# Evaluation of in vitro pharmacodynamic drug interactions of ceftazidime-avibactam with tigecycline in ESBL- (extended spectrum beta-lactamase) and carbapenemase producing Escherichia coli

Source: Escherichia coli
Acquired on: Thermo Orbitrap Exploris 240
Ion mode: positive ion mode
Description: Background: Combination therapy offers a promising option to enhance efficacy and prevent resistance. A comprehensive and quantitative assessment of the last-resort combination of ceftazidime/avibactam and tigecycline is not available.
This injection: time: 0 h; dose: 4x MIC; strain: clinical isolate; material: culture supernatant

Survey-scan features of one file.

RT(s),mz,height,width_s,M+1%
112,756.5213,8.5e5,16,49
112,125.1071,5.7e5,6,-
113,137.1071,1.8e6,8,-
113,643.4377,1.1e6,17,-
113,403.1495,8.0e5,20,-
113,133.0316,8.0e5,132,-
113,400.2549,7.4e5,7,-
113,541.4063,5.5e5,5,-
113,473.2751,2.3e6,13,40
113,101.1071,2.0e6,6,-
113,323.1385,1.8e6,6,17
113,149.1071,1.3e6,7,-
113,479.2624,9.4e5,17,41
113,212.1027,8.6e5,6,-
113,378.1480,8.2e5,6,-
113,691.4493,7.8e5,10,35
113,315.2104,7.3e5,30,-
113,352.1320,6.0e5,7,-
113,350.2067,5.5e5,23,-
114,463.2884,2.2e6,10,19
114,195.0761,1.5e6,6,-
115,320.1236,5.0e6,7,18
115,105.0697,4.9e6,5,12
115,122.0962,3.7e6,5,-
115,199.1439,2.8e6,65,-
115,246.1526,6.8e5,10,-
115,355.1495,6.7e5,21,-
115,564.3019,5.4e5,6,-
116,340.1863,4.0e6,17,20
116,302.1131,1.9e6,7,28
117,227.1024,3.6e6,8,10
117,487.3120,1.0e6,11,28
117,378.2382,9.7e5,7,-
117,470.2967,9.1e5,56,-
117,582.3122,8.4e5,11,35
117,507.2417,8.2e5,9,25
117,434.2394,6.1e5,10,-
118,245.1493,4.6e6,14,-
118,584.3643,3.5e6,11,27
118,782.5368,2.3e6,11,42
118,784.5530,1.5e6,19,-
118,681.4167,1.0e6,11,49
118,473.2963,7.9e5,16,-
118,201.1595,6.5e5,9,-
118,228.4182,6.3e5,7,-
118,175.0864,5.9e5,6,-
118,519.2441,5.2e5,17,-
119,590.3291,1.0e6,13,37
120,120.0806,1.9e6,6,-
121,471.2443,2.1e6,28,-
121,305.1703,6.6e5,17,-
121,346.1428,6.1e5,16,-
121,321.1111,5.5e5,5,-
122,440.1811,1.5e6,9,29
122,273.1265,9.0e5,9,-
122,327.2103,8.9e5,21,-
122,684.4361,5.7e5,14,-
123,298.1757,1.0e6,10,-
123,251.1567,9.0e5,18,-
123,226.1184,7.2e5,6,-
123,339.1660,6.2e5,15,-
124,345.2512,2.0e6,10,-
124,323.1387,1.5e6,6,33
124,228.4166,7.5e5,13,-
124,251.1412,7.4e5,26,-
124,97.0758,7.3e5,5,-
125,671.4692,5.6e6,13,32
125,659.4692,5.0e6,13,40
125,709.4821,4.5e6,7,34
125,588.4321,4.0e6,12,37
125,366.2358,3.6e6,11,21
125,382.2098,3.2e6,9,22
125,86.0948,2.4e6,13,-
125,165.1020,2.2e6,8,12
125,719.4690,2.0e6,7,40
125,514.3227,1.6e6,51,29
125,622.4162,1.5e6,15,-
125,585.4324,9.6e5,9,27
125,76.3894,9.4e5,6,-
125,371.2072,9.0e5,8,-
125,675.4638,9.0e5,10,41
125,326.2433,8.7e5,7,-
125,679.4372,8.7e5,7,-
125,725.4558,8.4e5,7,31
125,314.1707,7.8e5,11,-
125,303.1545,5.2e5,7,-
125,574.4170,3.6e6,10,30
125,293.1129,2.5e6,6,15
125,251.1418,1.1e6,29,-
125,606.3863,7.2e5,13,-
125,247.1109,6.7e5,11,-
126,213.1596,6.8e6,10,13
126,132.0653,1.9e6,179,-
126,231.1775,5.4e5,11,-
127,130.0860,8.1e5,23,-
127,212.1028,7.5e5,7,-
128,185.1646,3.1e6,11,10
128,707.4665,1.8e6,8,41
128,342.2230,1.1e6,16,-
128,170.0810,9.0e5,10,-
128,623.4196,6.7e5,13,-
128,76.1655,5.4e5,11,-
129,392.1811,2.6e6,13,18
129,419.1808,2.1e6,10,28
129,714.4272,7.7e5,10,-
129,269.1857,7.3e5,9,-
130,211.1439,2.5e6,43,19
130,380.1943,1.4e6,9,-
130,183.1490,1.4e6,10,-
130,277.1215,8.8e5,7,-
131,343.2357,1.8e6,8,-
131,456.2336,1.6e6,11,21
131,364.2203,1.5e6,9,20
131,592.3808,1.3e6,11,45
131,705.4509,8.4e5,8,40
131,369.2130,6.8e5,16,-
131,196.1442,6.2e5,7,-
131,797.4634,5.8e5,8,-
131,677.4218,5.7e5,9,-
132,132.1017,5.1e6,7,-
132,712.4112,1.4e6,10,-
132,102.1024,1.2e6,6,-
132,780.5214,7.5e5,13,-
132,365.2066,5.5e5,6,-
132,309.1805,5.4e5,21,-
133,70.0650,3.7e6,98,-
133,342.2519,1.3e6,8,-
133,123.0843,5.5e5,60,-
134,657.4534,4.2e6,10,36
134,669.4533,4.2e6,11,43
134,289.1542,3.6e6,8,19
134,570.3852,1.5e6,10,29
134,251.1431,8.8e5,7,-
135,120.0806,3.6e6,12,-
135,649.3430,2.2e6,10,40
135,306.1444,1.3e6,10,-
135,647.3753,7.2e5,8,-
135,280.1672,6.3e5,8,-
136,408.2489,2.0e6,10,24
136,231.1623,9.3e5,17,-
136,123.0915,8.2e5,12,-
136,303.1698,6.2e5,8,-
136,468.2336,6.1e5,12,-
136,713.4142,5.6e5,9,-
136,229.1468,5.3e5,11,-
137,219.0795,1.3e6,11,-
137,768.5214,1.2e6,8,56
137,215.1024,9.5e5,15,-
137,271.1649,8.7e5,9,-
137,673.4481,7.0e5,13,36
138,482.2966,1.5e6,10,29
138,410.1705,1.1e6,9,28
138,289.1391,7.2e5,7,-
138,224.0915,6.6e5,6,-
138,259.1285,5.2e5,10,-
139,135.0914,1.1e6,7,-
139,408.2598,7.6e5,17,-
139,362.2105,5.8e5,8,-
139,377.1451,9.5e5,6,-
139,353.1704,8.4e5,20,-
139,279.1336,7.6e5,18,-
139,231.1764,7.4e5,23,-
140,132.1017,5.4e6,13,-
140,601.3433,2.3e6,18,32
140,300.1550,2.0e6,13,12
140,337.2230,8.6e5,14,-
140,534.2439,5.2e5,13,-
141,505.3013,6.5e6,11,31
141,378.2381,8.7e5,13,34
141,449.2730,8.4e5,11,-
141,677.4337,6.7e5,11,-
141,229.1485,6.1e5,5,-
141,539.2854,6.0e5,11,-
141,229.1618,6.0e5,19,-
142,139.0500,3.1e6,7,-
142,599.3276,1.4e6,17,27
142,621.3230,1.0e6,20,-
142,403.1528,9.2e5,10,-
142,545.3732,6.7e5,10,-
142,356.2651,5.9e5,14,-
143,72.0806,3.7e6,14,-
143,74.0962,7.3e5,7,-
143,553.2285,5.6e5,8,-
144,99.0915,3.9e6,6,-
144,277.1178,2.9e6,10,22
144,303.1911,9.1e5,9,-
144,209.1283,8.9e5,20,-
145,245.1769,2.7e6,6,-
145,247.1896,1.8e6,19,-
145,754.5056,1.8e6,10,40
145,327.1909,1.1e6,16,-
145,521.2960,7.7e5,7,-
145,355.1760,7.3e5,8,-
145,576.3957,7.1e5,20,-
145,364.2227,6.4e5,5,-
145,397.2441,5.5e5,13,-
145,647.3300,5.4e5,9,-
145,618.3485,5.4e5,11,-
146,245.1940,3.5e6,18,-
146,550.2863,2.0e6,5,31
146,288.0975,1.5e6,6,-
146,245.2004,6.3e5,18,-
147,246.1830,3.9e6,18,9
147,572.4008,3.0e6,10,28
147,560.4010,1.9e6,21,-
147,306.1081,1.8e6,6,-
147,698.3952,1.3e6,14,47
147,253.1569,9.0e5,31,-
147,377.2260,8.0e5,8,-
147,658.3994,7.5e5,16,-
147,393.1629,5.2e5,21,-
148,132.1017,5.3e6,5,-
148,199.1803,2.6e6,18,16
148,360.2124,1.7e6,106,-
148,489.3640,1.4e6,9,33
148,61.2968,1.1e6,19,-
148,323.1386,9.0e5,7,-
148,228.4170,8.8e5,22,-
149,305.1492,1.5e6,8,24
149,544.3333,1.1e6,13,31
149,525.3751,7.7e5,8,-
149,426.3071,5.4e5,6,-
150,376.2227,3.0e6,13,-
150,100.0755,2.3e6,65,-
150,358.2082,1.4e6,7,-
150,537.3750,1.4e6,5,23
150,245.1324,8.9e5,14,-
150,511.3597,8.7e5,4,-
150,153.1020,5.3e5,18,-
150,247.1927,2.8e6,17,-
150,120.0806,1.5e6,12,-
150,562.3802,7.6e5,16,-
150,245.2033,5.5e5,18,-
151,657.4545,1.8e6,13,-
151,461.2730,1.4e6,16,30
151,445.3015,8.0e5,11,-
151,590.3542,6.5e5,15,49
151,877.5741,6.5e5,7,55
151,561.4042,5.3e5,25,-
152,657.3958,2.1e6,18,-
152,392.1924,1.5e6,6,-
152,558.3856,1.5e6,14,37
152,89.0418,7.0e5,6,-
152,851.5585,6.3e5,11,52
152,245.1351,5.7e5,11,-
153,227.1388,3.1e6,14,10
153,251.1411,1.6e6,32,-
153,118.1225,1.5e6,9,-
153,231.1623,1.0e6,27,-
153,477.2465,8.8e5,11,-
153,505.2285,7.4e5,18,-
153,435.2575,5.9e5,9,-
153,716.4254,5.4e5,13,-
154,268.1289,3.3e6,8,14
154,574.4167,1.3e6,11,32
154,641.4222,8.5e5,13,38
154,254.1171,8.3e5,30,-
154,658.4571,8.1e5,11,-
154,580.3815,7.8e5,7,-
155,245.1791,2.7e6,7,-
155,251.1432,1.4e6,4,-
156,740.4902,2.3e6,11,38
156,566.3652,1.1e6,17,-
156,258.1444,9.7e5,14,-
156,498.3279,7.7e5,15,-
156,251.1359,5.6e5,22,-
156,476.2024,5.3e5,12,-
157,287.1598,1.8e6,29,-
157,306.1082,1.1e6,6,-
157,273.1318,5.6e5,9,-
158,468.2445,1.2e6,14,-
158,715.4223,1.2e6,17,-
158,94.0650,9.9e5,7,-
159,185.1282,7.6e5,24,-
159,659.4324,6.1e5,29,-
160,245.2394,5.5e5,9,-
160,259.1108,5.4e5,12,-
161,405.1653,1.7e6,26,27
161,169.1334,1.0e6,14,-
161,677.4195,6.1e5,12,-
162,229.1181,5.2e6,12,10
162,578.3653,2.7e6,24,29
162,293.1128,2.6e6,12,20
162,556.3696,1.6e6,36,34
162,183.1126,1.5e6,17,-
162,385.2804,1.0e6,10,-
162,366.1786,9.1e5,13,-
162,570.3487,6.8e5,23,-
162,798.4590,6.6e5,22,-
163,643.4377,2.6e6,35,41
163,766.5058,2.2e6,18,52
163,70.0638,2.1e6,26,-
163,457.2287,2.0e6,15,30
163,251.1567,1.6e6,45,-
163,613.3433,7.4e5,11,46
163,74.0599,6.5e5,133,-
163,329.2199,1.9e6,18,-
163,403.1530,8.9e5,13,-
163,81.0333,5.7e5,8,-
164,72.0806,3.5e6,10,-
164,121.0758,5.6e5,6,-
165,70.0650,3.8e6,32,-
165,599.3276,1.1e6,20,-
165,696.3797,1.0e6,13,47
166,166.0721,9.5e5,7,-
166,653.3853,7.4e5,16,43
166,521.2233,6.3e5,8,-
166,279.1580,6.2e5,10,-
167,231.1622,1.2e6,13,-
167,245.1494,1.1e6,21,-
167,619.3075,7.7e5,19,48
167,163.1228,5.3e5,8,-
168,279.1601,1.2e6,8,-
168,229.1469,8.2e5,17,-
168,326.1787,7.9e5,18,-
168,687.4093,5.8e5,14,40
169,360.1951,4.7e6,13,23
169,647.3274,1.4e6,11,46
169,328.2124,1.2e6,13,-
169,594.3850,6.2e5,14,-
169,578.3174,5.5e5,12,48
170,749.4064,1.5e6,8,43
170,326.1707,1.3e6,20,21
170,539.3179,1.3e6,16,29
170,280.1672,8.6e5,7,-
171,325.1753,4.1e6,20,-
171,120.0806,2.1e6,13,-
171,320.1635,9.7e5,68,-
171,272.1390,6.1e5,14,-
172,306.1081,1.4e6,6,-
172,156.1129,1.2e6,7,-
172,597.3120,6.8e5,19,49
172,554.3172,6.0e5,17,-
172,87.0996,5.9e5,34,-
172,307.1109,5.7e5,8,-
172,388.2074,5.4e5,32,-
173,252.1473,3.2e6,32,10
173,124.0391,1.2e6,17,-
173,378.2131,9.8e5,22,33
173,288.0975,9.7e5,6,-
173,554.2810,5.5e5,16,-
174,558.3276,2.1e6,18,36
174,721.3865,1.6e6,13,41
174,427.3021,6.0e5,21,-
175,370.1686,2.5e6,20,-
175,247.1187,1.5e6,15,-
176,701.4069,1.4e6,22,-
176,699.3908,9.0e5,24,-
176,229.1470,9.6e5,19,-
176,251.1614,8.2e5,30,-
176,164.0704,6.0e5,11,-
176,151.0864,5.9e5,11,-
177,251.1418,1.2e6,14,-
177,721.4480,8.7e5,10,36
177,741.4283,8.4e5,10,43
177,633.3119,8.0e5,14,24
177,219.1126,5.6e5,13,-
178,240.1016,6.1e6,11,17
178,350.2071,5.6e6,11,18
178,114.0660,3.4e6,6,-
178,206.1173,6.8e5,10,-
179,644.3755,1.9e6,8,39
179,607.3802,1.0e6,20,36
179,735.3908,1.0e6,11,57
179,286.1758,9.8e5,45,-
179,265.1468,7.8e5,15,-
179,209.1283,7.7e5,16,-
179,719.4323,6.0e5,13,54
180,85.0759,1.1e6,8,-
180,513.2675,8.7e5,11,36
180,362.2107,8.6e5,12,-
180,580.3698,7.9e5,12,38
180,219.1490,7.9e5,12,-
180,416.2151,7.2e5,8,-
181,120.0806,4.4e6,15,8
181,261.0901,3.4e6,17,13
181,622.3800,2.0e6,10,34
181,235.1438,9.8e5,12,-
181,521.1726,8.5e5,8,21
181,104.0526,6.9e5,11,-
181,658.3787,6.8e5,6,-
181,266.1509,5.6e5,13,-
182,285.1342,3.2e6,18,24
182,445.3016,2.4e6,13,25
182,385.2805,8.8e5,12,24
182,245.1283,8.2e5,12,-
182,624.3960,6.4e5,11,-
182,787.4585,5.4e5,8,54
183,526.2737,8.3e5,17,-
184,189.1020,8.8e5,7,-
185,556.3331,1.1e6,15,43
185,174.1234,5.3e5,13,-
186,525.2701,2.6e6,15,-
186,358.1428,5.3e5,17,-
187,396.1948,1.7e6,11,24
188,287.1710,3.3e6,8,16
188,429.2815,9.9e5,13,-
189,229.1632,1.2e6,5,-
189,104.0527,1.2e6,6,-
189,342.2132,9.2e5,12,-
